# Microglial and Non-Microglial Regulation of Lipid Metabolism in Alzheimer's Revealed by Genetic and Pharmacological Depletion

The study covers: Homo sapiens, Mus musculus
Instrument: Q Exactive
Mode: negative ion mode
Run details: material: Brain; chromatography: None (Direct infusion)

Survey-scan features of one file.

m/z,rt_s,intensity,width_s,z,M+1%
525.278,2,5.7e4,24,-,-
795.530,3,4.6e4,6,-,-
894.480,3,8.1e4,17,-,-
840.562,3,5.7e4,18,-,-
815.552,3,4.8e4,32,-,-
908.449,3,4.0e4,21,-,-
855.519,3,3.4e4,8,-,-
793.547,4,4.1e4,3,-,-
626.525,4,2.5e4,3,-,-
809.503,5,9.6e4,31,-,-
850.605,5,5.3e4,17,-,-
943.503,5,4.5e4,16,-,-
760.582,5,2.7e4,3,-,-
760.413,5,3.9e4,12,-,-
780.408,5,3.2e4,6,-,-
758.485,6,1.2e5,31,-,-
774.480,6,9.9e4,32,-,-
793.530,6,7.4e4,28,-,-
500.275,6,4.7e4,31,-,-
785.486,6,3.8e4,27,-,-
755.665,6,3.1e4,16,-,-
814.719,6,2.7e4,4,-,-
590.488,6,2.6e4,4,-,-
544.314,6,1.0e5,32,-,-
812.513,6,8.3e4,19,-,-
768.512,6,6.3e4,5,-,-
754.493,6,4.3e4,29,-,-
851.609,6,3.3e4,8,-,-
532.295,6,3.3e4,12,-,-
530.299,7,1.0e5,29,-,-
874.486,7,5.4e4,17,-,-
877.623,7,4.8e4,7,-,-
751.425,7,3.8e4,10,-,-
628.380,7,3.5e4,6,-,-
801.481,7,3.5e4,31,-,-
579.445,7,3.4e4,15,-,-
568.265,7,3.0e4,3,-,-
573.481,7,2.4e4,4,-,-
890.680,7,3.2e4,8,-,-
619.285,7,2.7e4,4,-,-
876.525,8,6.5e4,19,-,-
752.547,8,5.3e4,16,-,-
907.443,8,4.2e4,25,-,-
653.442,8,3.1e4,6,-,-
944.425,8,2.6e4,18,-,-
601.495,9,6.5e4,12,-,-
792.565,9,4.5e4,13,-,-
589.494,9,1.3e5,13,-,-
843.546,9,1.0e5,32,-,-
588.474,9,6.7e4,12,-,-
848.590,9,5.6e4,16,-,-
912.457,9,5.6e4,17,-,-
872.590,9,4.7e4,30,-,-
859.520,9,4.6e4,12,-,-
545.318,9,3.6e4,5,-,-
873.519,9,3.5e4,6,-,-
746.640,9,3.4e4,4,-,-
844.483,9,3.2e4,5,-,-
769.459,9,3.0e4,4,-,-
856.517,9,2.7e4,8,-,-
514.343,9,2.7e4,5,-,-
818.543,10,7.6e4,17,-,-
606.886,10,6.2e4,12,-,-
808.558,10,5.2e4,12,-,-
871.558,10,5.1e4,29,-,-
727.634,10,4.7e4,12,-,-
825.520,10,4.7e4,17,-,-
702.540,10,2.9e4,3,-,-
864.564,10,2.7e4,4,-,-
600.492,10,1.3e5,12,-,-
782.525,10,6.2e4,19,1,50
567.433,11,3.2e4,5,-,-
906.593,11,3.1e4,7,-,-
870.618,11,3.1e4,5,-,-
738.537,11,2.5e4,8,-,-
996.711,11,2.4e4,4,-,-
800.562,11,4.0e4,8,-,-
730.645,11,3.2e4,6,-,-
757.663,11,2.2e4,3,-,-
879.497,13,2.9e4,6,-,-
746.408,14,4.3e4,5,-,-
806.500,14,4.1e4,8,-,-
879.431,14,3.7e4,20,-,-
746.557,14,3.4e4,9,-,-
780.408,14,2.5e4,4,-,-
904.513,14,2.2e4,5,-,-
830.519,14,1.1e5,20,-,-
796.372,14,7.8e4,13,1,44
744.411,14,5.2e4,12,-,-
882.422,14,3.5e4,7,-,-
833.502,15,3.4e4,2,-,-
932.474,15,3.0e4,6,-,-
898.485,15,2.9e4,12,-,-
920.588,15,2.6e4,6,-,-
795.593,15,2.0e4,3,-,-
875.464,15,3.3e4,5,-,-
901.438,15,3.1e4,18,-,-
715.616,15,2.8e4,4,-,-
910.549,15,2.2e4,3,-,-
718.534,16,3.4e4,4,-,-
752.354,16,3.2e4,13,-,-
758.566,16,2.5e4,4,-,-
632.445,16,2.4e4,3,-,-
851.609,16,2.2e4,4,-,-
877.623,16,3.8e4,18,-,-
996.712,16,2.5e4,4,-,-
794.494,16,2.4e4,3,-,-
546.311,17,4.3e4,6,-,-
890.680,17,3.0e4,6,-,-
814.513,17,2.2e4,7,-,-
832.540,17,2.1e4,6,-,-
798.555,17,1.2e5,5,-,-
793.555,17,5.1e4,16,-,-
700.597,17,4.4e4,16,-,-
628.380,17,2.5e4,4,-,-
810.596,18,2.1e4,6,-,-
792.565,18,3.1e4,14,-,-
591.399,19,2.2e4,5,-,-
754.548,20,3.3e4,18,-,-
780.408,20,3.3e4,15,-,-
720.936,20,3.0e4,8,-,-
823.540,20,2.7e4,11,-,-
755.665,20,2.5e4,12,-,-
856.516,20,2.5e4,6,-,-
838.519,20,2.5e4,5,-,-
554.951,20,2.3e4,6,-,-
944.506,20,2.2e4,6,-,-
806.499,21,4.0e4,5,-,-
881.428,21,2.8e4,12,-,-
880.607,21,3.1e4,10,-,-
834.576,21,2.8e4,14,-,-
655.504,22,2.8e4,16,-,-
852.640,22,2.8e4,7,-,-
821.465,22,1.9e4,6,-,-
718.529,23,4.3e4,7,-,-
610.456,23,4.1e4,24,-,-
684.603,23,3.2e4,6,-,-
874.604,23,2.5e4,6,-,-
824.527,23,2.2e4,6,-,-
760.413,24,3.2e4,14,-,-
838.535,24,2.8e4,5,-,-
545.318,24,2.7e4,9,-,-
906.593,24,2.6e4,9,-,-
758.566,24,2.1e4,5,-,-
850.519,24,4.9e4,10,1,51
848.516,24,3.1e4,8,-,-
744.624,24,3.1e4,12,-,-
887.844,24,3.1e4,7,-,-
898.505,24,3.0e4,19,-,-
800.562,24,2.9e4,18,-,-
822.487,24,2.8e4,5,-,-
701.600,24,2.7e4,12,-,-
532.296,24,2.6e4,9,-,-
918.830,24,2.6e4,6,-,-
845.606,24,2.5e4,7,-,-
531.302,24,2.4e4,5,-,-
730.645,24,2.2e4,3,-,-
870.618,24,2.2e4,6,-,-
996.712,24,2.0e4,4,-,-
628.380,24,2.0e4,7,-,-
653.442,25,3.0e4,4,-,-
741.500,25,2.7e4,7,-,-
753.559,25,2.7e4,9,-,-
976.925,25,2.6e4,5,-,-
845.542,25,2.8e4,5,-,-
715.565,26,3.2e4,5,-,-
729.632,26,2.8e4,10,-,-
920.589,26,2.5e4,11,-,-
669.473,27,4.1e4,18,-,-
702.541,27,2.9e4,17,-,-
944.425,27,2.5e4,14,-,-
776.546,27,6.7e4,15,-,-
859.520,27,3.0e4,6,-,-
806.499,27,2.8e4,8,-,-
879.497,27,2.5e4,12,-,-
873.520,27,2.4e4,7,-,-
659.517,27,2.3e4,5,-,-
866.515,28,2.3e4,7,-,-
794.494,28,2.2e4,5,-,-
831.486,28,1.9e4,4,-,-
877.669,28,2.8e4,6,-,-
752.355,28,2.8e4,5,-,-
769.499,28,2.8e4,14,-,-
797.376,28,2.3e4,5,-,-
932.474,28,2.3e4,3,-,-
795.530,29,4.2e4,21,-,-
908.449,29,3.2e4,11,-,-
632.445,30,2.4e4,2,-,-
787.526,30,1.1e5,5,-,-
893.617,30,3.7e4,7,-,-
837.472,30,2.5e4,4,-,-
856.516,31,2.3e4,6,-,-
942.922,31,1.8e4,4,-,-
802.492,31,1.8e4,4,-,-
852.641,32,3.0e4,8,-,-
886.920,32,2.1e4,2,-,-
850.518,32,3.7e4,5,-,-
834.483,36,2.4e4,5,-,-
846.477,36,1.8e4,4,-,-
553.390,36,2.9e4,3,-,-
776.477,36,2.5e4,5,-,-
545.318,36,2.4e4,10,-,-
659.517,36,2.3e4,3,-,-
741.500,36,2.0e4,6,-,-
879.497,37,3.4e4,4,-,-
702.541,37,3.2e4,18,-,-
729.631,37,3.1e4,3,-,-
990.605,37,2.6e4,6,-,-
532.295,37,2.5e4,3,-,-
906.592,37,2.4e4,11,-,-
783.529,37,2.4e4,11,-,-
653.442,37,2.3e4,13,-,-
822.488,38,2.7e4,4,-,-
600.492,38,1.2e5,24,-,-
609.452,38,9.2e4,7,-,-
848.650,38,8.3e4,26,-,-
776.546,38,6.7e4,7,-,-
854.515,38,6.2e4,7,-,-
763.522,38,5.3e4,22,-,-
850.519,38,4.6e4,6,-,-
817.611,38,4.3e4,21,-,-
715.563,38,3.6e4,4,-,-
833.501,38,3.4e4,10,-,-
662.535,38,3.4e4,44,-,-
923.609,38,3.1e4,16,-,-
758.566,38,3.0e4,5,-,-
898.505,38,2.8e4,5,-,-
851.609,38,2.7e4,7,-,-
506.322,38,2.7e4,19,-,-
728.628,38,2.7e4,8,-,-
847.502,38,2.7e4,16,-,-
744.624,38,2.5e4,10,-,-
806.500,38,2.5e4,7,-,-
848.562,38,2.0e4,5,-,-
852.838,39,9.0e4,21,-,-
567.406,39,6.5e4,7,1,41
893.580,39,6.1e4,7,-,-
500.275,39,5.6e4,6,-,-
878.518,39,5.5e4,7,-,-
998.647,39,5.2e4,21,-,-
709.454,39,5.2e4,27,-,-
806.566,39,5.0e4,22,-,-
865.497,39,4.7e4,22,-,-
831.546,39,4.3e4,7,-,-
754.494,39,4.2e4,3,-,-
752.556,39,3.7e4,15,-,-
579.445,39,3.3e4,27,-,-
834.575,39,3.2e4,7,-,-
880.606,39,3.2e4,14,-,-
904.513,39,3.1e4,5,-,-
898.485,39,3.1e4,16,-,-
917.510,39,2.5e4,8,-,-
680.571,39,2.4e4,7,-,-
824.527,39,2.4e4,6,-,-
768.512,39,5.0e4,10,-,-
873.592,39,2.5e4,6,-,-
684.603,39,2.4e4,7,-,-
760.413,40,3.3e4,11,-,-
742.936,40,3.3e4,6,-,-
877.668,40,3.2e4,20,-,-
524.296,40,3.2e4,15,-,-
992.704,40,3.0e4,12,-,-
902.634,40,2.9e4,6,-,-
920.589,40,2.9e4,4,-,-
801.481,40,2.9e4,8,-,-
724.429,41,3.0e4,25,-,-
526.955,43,2.6e4,6,-,-
692.939,43,2.5e4,3,-,-
532.295,43,2.4e4,4,-,-
838.536,43,2.4e4,8,-,-
807.569,43,2.1e4,4,-,-
718.533,43,3.0e4,5,-,-
542.949,43,2.8e4,3,-,-
870.618,43,2.7e4,13,-,-
604.948,43,2.4e4,5,-,-
753.560,43,2.1e4,4,-,-
892.645,44,3.0e4,4,-,-
833.517,44,2.7e4,4,-,-
537.265,44,1.9e4,4,-,-
655.504,44,2.5e4,8,-,-
821.465,44,2.4e4,10,-,-
776.477,44,2.2e4,6,-,-
641.524,44,1.9e4,6,-,-
823.539,45,2.0e4,3,-,-
847.501,45,2.7e4,7,-,-
671.572,45,2.5e4,3,-,-
798.370,45,2.2e4,4,-,-
553.390,45,2.1e4,3,-,-
787.526,46,1.1e5,18,-,-
848.650,46,7.2e4,14,-,-
642.942,46,3.7e4,8,-,-
730.562,46,3.5e4,19,-,-
669.474,46,3.4e4,10,-,-
850.508,46,3.3e4,6,-,-
942.921,46,3.0e4,4,-,-
769.499,46,2.8e4,5,-,-
876.437,46,2.5e4,3,-,-
844.484,46,2.5e4,2,-,-
545.318,46,2.5e4,5,-,-
893.617,46,2.4e4,28,-,-
702.613,46,2.2e4,4,-,-
776.495,46,1.8e4,5,-,-
783.529,47,2.5e4,8,-,-
851.609,47,1.8e4,4,-,-
923.608,48,3.0e4,12,-,-
944.425,48,2.0e4,6,-,-
795.530,49,4.1e4,9,-,-
892.925,49,2.8e4,4,-,-
920.588,49,2.1e4,4,-,-
626.525,49,2.0e4,4,-,-
917.510,49,2.9e4,9,-,-
904.594,49,2.7e4,11,-,-
992.919,50,4.4e4,21,-,-
700.597,50,3.1e4,18,-,-
906.593,50,2.8e4,7,-,-
559.950,50,4.0e4,15,-,-
823.539,50,2.3e4,7,-,-
826.935,51,2.6e4,10,-,-
769.458,51,2.0e4,5,-,-
884.533,52,1.1e5,22,-,-
654.944,52,5.7e4,9,-,-
760.413,52,3.7e4,9,-,-
804.934,52,3.1e4,9,-,-
721.500,52,3.1e4,13,-,-
769.499,52,3.0e4,5,-,-
856.519,52,3.0e4,3,-,-
798.369,52,2.9e4,7,-,-
754.494,52,2.9e4,15,-,-
611.093,52,2.8e4,3,-,-
838.520,52,2.7e4,6,-,-
996.712,52,2.5e4,6,-,-
856.496,52,2.5e4,6,-,-
604.947,52,2.5e4,6,-,-
876.932,52,2.4e4,7,-,-
888.932,52,2.3e4,5,-,-
987.916,52,2.3e4,5,-,-
701.600,52,2.1e4,3,-,-
776.554,52,1.2e5,15,-,-
509.953,52,4.2e4,15,-,-
718.531,52,3.3e4,9,-,-
754.512,52,3.1e4,14,-,-
715.565,52,2.4e4,5,-,-
792.933,53,3.3e4,18,-,-
876.483,53,2.6e4,7,-,-
588.953,53,2.6e4,6,-,-
776.495,53,2.2e4,4,-,-
770.932,53,2.2e4,8,-,-
720.936,54,4.7e4,27,-,-
792.564,54,3.6e4,7,-,-
904.513,54,3.2e4,17,-,-
699.603,54,2.9e4,5,-,-
852.640,54,2.8e4,6,-,-
861.593,55,3.6e4,24,-,-
801.481,55,3.3e4,10,-,-
684.603,55,3.0e4,10,-,-
860.937,55,2.6e4,10,-,-
760.484,55,2.4e4,2,-,-
820.538,55,2.0e4,4,-,-
787.526,55,1.2e5,12,-,-
822.558,55,5.9e4,12,-,-
785.486,55,3.2e4,16,-,-
845.606,55,2.7e4,5,-,-
848.516,55,2.7e4,13,-,-
582.424,55,2.5e4,15,-,-
656.572,55,2.2e4,5,-,-
910.934,55,2.2e4,8,-,-
904.594,55,2.0e4,5,3,124
702.541,56,4.1e4,4,-,-
824.527,56,2.7e4,9,-,-
890.680,56,1.8e4,4,-,-
881.514,57,3.9e4,7,-,-
740.496,58,6.0e4,8,-,-
848.591,58,5.5e4,23,-,-
775.931,58,5.4e4,5,-,-
542.949,58,4.1e4,7,-,-
781.512,58,3.6e4,6,-,-
592.946,58,3.5e4,12,-,-
842.929,58,3.3e4,15,-,-
604.513,58,3.2e4,21,-,-
892.926,58,3.2e4,13,-,-
855.520,58,3.1e4,36,-,-
509.373,58,2.9e4,9,-,-
870.618,58,2.7e4,10,-,-
545.318,58,2.1e4,4,-,-
919.596,59,3.8e4,5,-,-
844.485,59,2.3e4,5,-,-
986.912,59,1.1e5,7,-,-
920.842,59,9.2e4,30,-,-
823.559,59,6.2e4,8,-,-
742.937,59,5.6e4,10,-,-
768.512,59,5.6e4,2,-,-
588.501,59,5.5e4,19,-,-
737.394,59,5.5e4,6,-,-
759.489,59,5.5e4,31,-,-
859.622,59,5.4e4,5,-,-
822.537,59,4.7e4,29,-,-
942.922,59,4.7e4,3,-,-
795.530,59,4.4e4,9,-,-
859.520,59,4.4e4,4,-,-
655.504,59,4.0e4,3,-,-
